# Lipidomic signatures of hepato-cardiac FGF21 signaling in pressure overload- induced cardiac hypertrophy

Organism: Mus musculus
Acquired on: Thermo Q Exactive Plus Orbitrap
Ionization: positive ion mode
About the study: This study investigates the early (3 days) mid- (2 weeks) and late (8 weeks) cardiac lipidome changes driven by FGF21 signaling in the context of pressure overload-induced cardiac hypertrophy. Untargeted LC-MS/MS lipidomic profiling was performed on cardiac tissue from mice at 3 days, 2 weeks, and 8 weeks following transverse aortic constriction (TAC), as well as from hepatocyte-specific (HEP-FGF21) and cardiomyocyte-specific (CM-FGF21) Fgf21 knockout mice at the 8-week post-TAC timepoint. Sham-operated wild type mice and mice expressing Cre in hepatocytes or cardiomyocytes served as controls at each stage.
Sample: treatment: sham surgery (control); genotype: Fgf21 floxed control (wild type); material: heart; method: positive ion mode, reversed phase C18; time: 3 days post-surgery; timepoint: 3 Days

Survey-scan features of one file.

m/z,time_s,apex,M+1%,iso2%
766.4814,251,7.5e4,-,-
536.4890,253,7.8e5,32,-
776.5815,253,8.3e4,-,-
648.5415,254,1.3e5,37,-
195.1228,254,1.3e5,-,-
802.5388,255,1.1e6,50,12
496.4726,256,2.5e5,30,-
874.5361,256,1.8e5,54,-
824.5208,256,7.8e4,43,-
796.5491,258,9.4e4,46,-
707.5939,259,2.0e6,46,11
354.2998,259,2.0e6,48,-
412.8072,259,2.2e5,-,-
664.5361,259,1.2e5,43,-
832.5124,260,1.3e5,57,-
1006.7663,261,1.5e6,64,22
336.2595,261,3.2e5,64,-
623.5034,262,2.0e5,42,-
900.5594,262,1.6e5,42,-
597.4877,262,9.5e4,-,-
905.5147,262,9.1e4,-,-
850.5954,262,2.8e5,58,15
752.5225,263,1.7e5,48,-
195.1226,263,1.6e5,-,-
340.3203,264,4.8e5,24,-
848.5794,264,3.5e5,52,-
866.5903,264,2.6e5,51,-
737.6036,264,2.5e5,47,-
369.3050,264,1.3e5,56,-
787.5955,265,2.0e5,43,28
836.5431,265,1.0e5,-,-
858.5273,265,9.4e4,-,-
580.5141,266,1.8e5,34,-
462.3060,266,8.4e4,-,-
823.6046,267,1.4e6,45,13
412.3053,267,6.8e5,53,-
514.5343,267,5.3e5,41,8
693.5409,267,4.0e5,39,11
195.1224,267,1.5e5,-,-
850.5350,268,1.1e6,52,9
776.2320,268,3.5e5,72,44
706.5824,268,1.5e5,-,-
886.6064,268,1.3e5,63,-
935.5127,268,1.2e5,55,-
803.2432,268,8.9e4,68,-
866.5095,268,7.8e4,42,-
760.4914,269,8.1e4,57,-
810.5071,270,7.2e5,49,12
599.5033,270,3.2e5,40,-
618.4645,270,3.1e5,46,-
876.5591,270,2.3e5,52,-
632.4802,270,1.8e5,-,-
881.5144,270,1.3e5,-,-
859.5317,270,1.2e5,61,-
475.2970,270,8.6e4,-,-
832.4885,270,8.0e4,59,-
728.5225,271,2.6e5,41,-
522.4647,272,1.4e6,30,-
536.4803,272,9.6e5,33,-
435.3595,272,5.8e5,26,-
492.4620,272,5.7e5,30,-
480.4175,272,2.3e5,-,-
494.4330,272,1.5e5,-,-
508.4489,272,8.0e4,-,-
838.5593,273,5.0e5,49,15
385.2733,273,2.6e5,25,-
562.5405,273,9.7e4,-,-
821.5339,273,8.1e4,-,-
339.2887,274,3.6e5,24,-
843.5146,274,1.5e5,50,-
620.5098,274,1.2e5,-,-
284.2063,274,8.4e4,-,-
752.5381,275,3.1e5,47,-
710.4908,275,1.7e5,49,-
723.4863,275,1.5e5,42,-
766.5537,275,1.4e5,54,-
724.5067,275,9.9e4,49,-
647.4225,275,8.7e4,-,-
195.1226,276,1.4e5,-,-
824.5441,276,7.9e4,47,-
717.5542,276,1.3e5,38,-
806.5335,277,2.4e5,47,-
820.5494,277,9.0e4,40,-
525.4992,278,7.4e5,34,-
608.4652,278,7.0e5,35,6
539.5148,278,3.8e5,33,-
497.4675,278,1.4e5,-,-
824.5803,278,8.3e4,48,-
438.3938,279,5.2e5,27,-
483.4519,279,2.5e5,31,-
933.6318,281,3.6e5,54,19
947.6476,281,2.2e5,55,-
647.5032,281,1.8e5,45,-
796.5486,281,1.4e5,46,-
866.5691,281,1.2e5,45,-
868.5104,281,9.9e4,55,-
863.5549,281,2.6e5,52,16
512.4669,281,2.4e5,35,-
891.5853,281,1.9e5,48,-
905.6007,281,1.7e5,48,-
846.5279,281,8.8e4,58,-
484.4869,282,9.3e4,-,-
900.5532,283,1.5e6,56,17
754.5380,283,1.5e6,46,11
808.4883,283,9.0e5,45,11
894.5992,283,5.3e5,56,21
472.4354,283,4.7e5,32,-
427.3775,283,4.3e5,30,-
936.6216,283,4.2e5,68,18
486.4509,283,2.6e5,-,-
830.4701,283,1.9e5,42,-
916.5239,283,1.9e5,66,-
514.4825,283,1.6e5,-,-
985.5281,283,1.2e5,57,-
776.5208,283,9.7e4,50,-
528.4982,283,9.4e4,-,-
376.3125,284,1.3e6,49,-
429.3720,284,8.2e5,27,-
816.5531,284,6.8e5,56,16
444.4040,284,1.4e5,-,-
746.5121,284,8.1e4,-,-
425.4906,285,1.1e5,-,-
826.5351,286,6.7e5,52,-
862.6069,286,1.8e5,48,-
502.3159,286,1.1e5,-,-
402.2847,286,9.2e4,-,-
808.5845,286,9.0e4,59,-
758.5696,286,7.7e4,54,-
854.5690,287,1.9e6,57,15
850.5739,287,2.4e5,51,-
876.5515,287,9.5e4,60,-
675.5434,288,1.3e6,37,9
697.5250,288,1.1e5,49,-
418.2798,288,1.1e5,-,-
736.4908,288,1.1e5,-,-
536.4883,288,8.9e4,-,-
415.9770,289,6.6e5,78,-
424.4872,289,3.4e5,-,-
1245.9179,289,3.2e5,74,34
942.6056,289,1.1e5,50,-
623.5033,290,1.8e6,43,9
623.4632,290,1.5e6,76,-
790.5375,290,8.0e5,46,-
883.5322,290,5.0e5,54,15
905.5141,290,5.0e5,53,15
928.5898,290,1.9e5,61,-
707.5565,290,1.9e5,44,-
195.1224,290,1.6e5,-,-
576.4826,290,1.4e5,-,-
927.4964,290,1.2e5,60,-
830.5689,291,1.6e6,51,13
836.5906,292,3.6e5,50,32
885.4976,292,1.1e5,61,-
800.5194,292,1.3e6,47,10
762.5435,292,1.4e5,55,-
816.4940,292,1.0e5,53,-
599.5032,293,1.9e5,43,-
788.5427,294,1.5e5,52,-
195.1224,295,1.6e5,-,-
678.5067,296,2.9e5,36,-
430.6525,298,1.3e6,85,-
802.5358,298,1.0e6,46,-
812.5581,298,8.0e5,53,-
1289.9439,298,7.4e5,70,32
649.5187,298,3.2e5,43,-
926.5745,298,2.7e5,49,-
818.5085,298,1.0e5,42,-
323.2410,298,1.0e5,-,-
931.5299,298,1.0e5,61,-
909.5485,298,9.9e4,55,-
732.5320,298,9.1e4,47,-
887.5131,298,8.7e4,-,-
323.4918,298,8.6e4,-,-
468.4040,298,3.9e5,34,-
838.6071,298,3.2e5,49,18
822.5622,298,1.3e5,53,-
723.5407,299,4.9e5,47,12
858.5038,299,2.0e5,59,-
448.4352,300,2.9e5,26,-
766.5384,300,2.7e5,52,-
774.5071,300,1.8e5,53,-
337.2727,301,2.7e5,25,-
339.2885,301,2.6e5,22,-
790.5597,301,1.5e5,42,-
773.5338,301,8.8e4,50,-
518.5138,301,8.3e4,-,-
912.6216,302,4.3e5,60,16
705.5533,302,2.1e5,49,-
870.5982,302,1.7e5,61,-
892.5255,302,1.0e5,73,105
842.5090,303,2.3e5,50,-
828.5390,303,2.0e5,-,-
808.5117,303,1.7e5,57,-
911.5128,303,1.5e5,58,-
876.5304,303,8.5e4,-,-
834.6006,303,8.2e4,60,-
884.4923,303,7.7e4,-,-
762.5069,304,1.2e6,46,11
812.5216,304,8.6e5,52,15
784.4884,304,1.2e5,43,-
834.5037,304,7.8e4,-,-
288.1802,304,7.5e4,-,-
195.1224,304,1.6e5,-,-
827.5379,305,1.1e6,-,-
816.5520,305,1.1e6,53,-
818.5312,305,1.5e5,52,-
862.5872,305,1.1e5,-,-
814.5735,306,6.3e5,53,13
907.4761,306,7.9e4,63,-
862.6062,307,1.1e6,54,-
498.4146,307,2.0e5,31,-
788.5234,308,3.1e5,48,-
903.4951,308,8.9e4,57,-
937.6623,308,8.3e4,62,-
376.2690,308,7.8e4,-,-
390.2847,308,7.6e4,-,-
876.5589,309,1.5e6,45,4
859.5327,309,7.3e5,51,15
881.5679,309,6.1e5,37,-
881.5155,309,4.7e5,45,17
938.6374,309,2.6e5,68,-
904.5896,309,2.2e5,63,-
918.6054,309,1.3e5,61,-
848.5929,309,1.3e5,45,-
728.5220,309,1.2e5,54,-
960.6522,309,8.9e4,63,-
796.5500,309,8.2e4,-,-
736.4912,310,1.8e6,44,9
758.4731,310,1.2e5,54,-
474.2845,310,9.5e4,-,-
886.5707,310,7.4e4,74,-
1106.7819,311,2.0e5,66,-
440.3580,311,1.2e5,-,-
553.8938,311,6.7e5,72,-
834.5266,311,3.7e5,-,-
872.5781,311,2.2e5,56,-
776.5206,311,1.2e5,-,-
857.5880,311,1.1e5,-,-
320.2064,311,1.0e5,-,-
907.5287,312,2.4e5,54,-
930.6065,312,1.0e5,-,-
798.5646,312,8.5e4,61,-
704.5223,313,5.4e5,-,-
623.5028,313,2.9e5,44,-
795.5176,313,9.9e4,-,-
645.4754,314,1.3e6,80,-
889.6244,314,1.1e6,33,-
818.5704,314,6.6e5,52,-
846.5952,314,3.6e5,63,-
874.6061,314,2.8e5,-,-
812.5427,314,2.5e5,64,-
889.6028,314,2.0e5,-,-
1290.9455,314,1.8e5,40,-
764.5571,314,1.3e5,-,-
738.5071,315,8.9e5,42,20
768.5513,315,5.9e5,38,-
430.6521,315,5.6e5,65,-
542.5653,315,1.3e5,-,-
207.7650,316,1.2e6,-,-
764.5220,316,6.4e5,74,-
902.5522,316,5.0e5,-,-
1273.8070,316,4.4e5,-,-
164.1067,316,8.2e4,-,-
902.5732,317,2.1e6,43,23
885.5452,317,8.2e5,70,-
788.5569,317,4.2e5,-,-
829.7698,317,3.6e5,-,-
859.0217,317,2.8e5,-,-
831.3444,319,5.5e5,-,-
330.9277,319,2.6e5,-,-
323.2406,319,1.6e5,-,-
434.7602,319,1.4e5,-,-
495.8882,320,1.2e6,62,-
419.3123,320,9.9e5,41,-
837.6133,320,8.7e5,41,-
835.5277,320,6.3e5,63,-
207.7629,320,6.1e5,-,-
1274.3098,320,4.6e5,84,-
809.5881,320,4.5e5,-,-
830.8326,320,4.4e5,-,-
849.5347,320,3.3e5,85,-
851.5930,320,2.4e5,-,-
207.5144,320,1.4e5,-,-
829.7832,320,3.8e5,-,-
742.5398,320,3.7e5,58,-
814.5760,320,2.6e5,-,-
621.4874,320,2.1e5,-,-
170.1729,320,1.4e5,-,-
782.5604,321,1.6e6,20,-
1256.8365,321,2.1e5,-,-
1275.8101,321,1.4e5,-,-
742.5357,322,3.8e5,57,-
1267.3310,322,3.4e5,78,-
651.5343,322,2.6e5,50,-
208.1326,322,9.3e4,-,-
762.5420,323,8.5e5,50,-
186.0576,323,4.8e5,-,-
1268.3349,323,3.0e5,-,-
1265.3239,323,1.1e5,-,-
468.3886,323,1.1e5,-,-
498.5021,323,1.0e5,-,-
328.1957,323,1.0e5,-,-
168.1016,323,8.2e4,-,-
874.6061,324,2.9e5,55,-
784.4871,324,1.6e5,56,-
933.4935,324,1.6e5,64,-
167.1539,324,1.5e6,-,-
888.5992,324,3.7e5,50,-
1268.8333,324,1.6e5,-,-
1303.7896,324,1.4e5,-,-
396.3311,324,1.1e5,-,-
549.4867,324,1.1e5,47,-
1307.8012,324,9.3e4,120,-
914.5181,324,9.1e4,-,-
893.5189,324,8.9e4,-,-
868.5216,325,5.1e5,57,-
440.3572,325,1.4e5,-,-
381.3505,325,1.3e5,-,-
152.0703,325,1.2e5,-,-
874.5834,325,8.7e4,-,-
752.5184,326,2.6e5,51,-
862.6030,326,1.7e5,-,-
920.5383,326,1.5e5,53,-
788.5890,326,8.2e4,78,-
888.6211,327,2.1e6,55,16
169.1696,327,1.3e6,-,-
838.5344,327,1.0e6,61,15
826.5375,327,3.1e5,47,-
963.6799,328,1.8e5,54,-
425.4900,328,7.6e4,-,-
601.5184,329,1.8e6,39,9
878.5733,329,9.1e5,44,-
1034.7965,329,8.2e5,65,24
861.5459,329,4.1e5,48,16
345.6031,329,3.7e5,65,-
883.5304,329,2.3e5,36,-
242.2835,329,1.3e5,-,-
937.5267,329,1.3e5,55,-
863.6096,329,9.8e4,-,-
861.5239,329,7.5e4,-,-
711.5410,330,2.8e5,30,-
637.5182,330,1.3e5,44,-
914.5735,330,1.0e5,66,-
820.5290,330,8.2e4,-,-
179.1063,330,7.7e4,-,-
195.1223,331,1.9e5,-,-
424.3622,331,1.3e5,-,-
332.2059,331,9.8e4,-,-
352.2320,331,8.2e4,-,-
820.5851,332,7.4e5,46,-
721.5852,332,5.1e5,43,12
881.6010,332,3.8e5,-,-
840.5860,332,2.5e5,54,-
844.5063,332,2.3e5,47,-
740.5588,332,1.0e5,-,-
712.4903,332,8.8e4,-,-
814.5353,333,1.5e6,48,-
909.6311,333,6.6e5,60,19
923.6470,333,4.7e5,65,18
764.5395,333,2.5e5,52,-
778.5543,333,1.6e5,48,-
867.5652,333,1.1e5,-,-
677.4328,333,8.5e4,-,-
839.5528,334,1.1e6,48,15
623.5029,334,1.0e6,42,7
850.6054,334,6.9e5,54,16
867.5842,334,5.6e5,54,19
822.5269,334,4.4e5,53,-
836.5878,334,1.2e5,-,-
222.1120,334,1.1e5,-,-
222.1484,334,9.6e4,-,-
895.6167,334,8.0e4,-,-
816.5537,335,6.6e5,60,-
599.5027,335,1.9e5,44,-
848.5776,335,1.9e5,45,-
1249.7376,335,1.3e5,79,-
582.4723,335,1.2e5,-,-
850.5874,335,1.1e5,-,-
838.5921,335,1.0e5,-,-
836.6072,336,1.3e5,-,-
1227.7553,336,1.2e5,65,-
385.3456,336,1.2e5,-,-
445.3667,336,1.2e5,-,-
832.4864,336,1.1e5,73,-
162.1274,336,8.8e4,-,-
880.5835,337,1.9e6,51,-
810.5020,337,1.8e6,56,12
882.6003,337,1.7e6,56,18
906.5992,337,1.1e6,56,18
880.5623,337,2.9e5,45,-
814.6049,337,2.6e5,-,-
896.6145,337,1.8e5,-,-
836.5413,337,1.8e5,46,-
906.5760,337,1.5e5,64,-
416.2998,337,7.7e4,-,-
791.5128,338,1.0e6,-,-
766.5382,338,4.6e5,60,-
391.2831,338,2.2e5,-,-
714.5424,338,2.0e5,38,-
776.5593,338,1.8e5,76,-
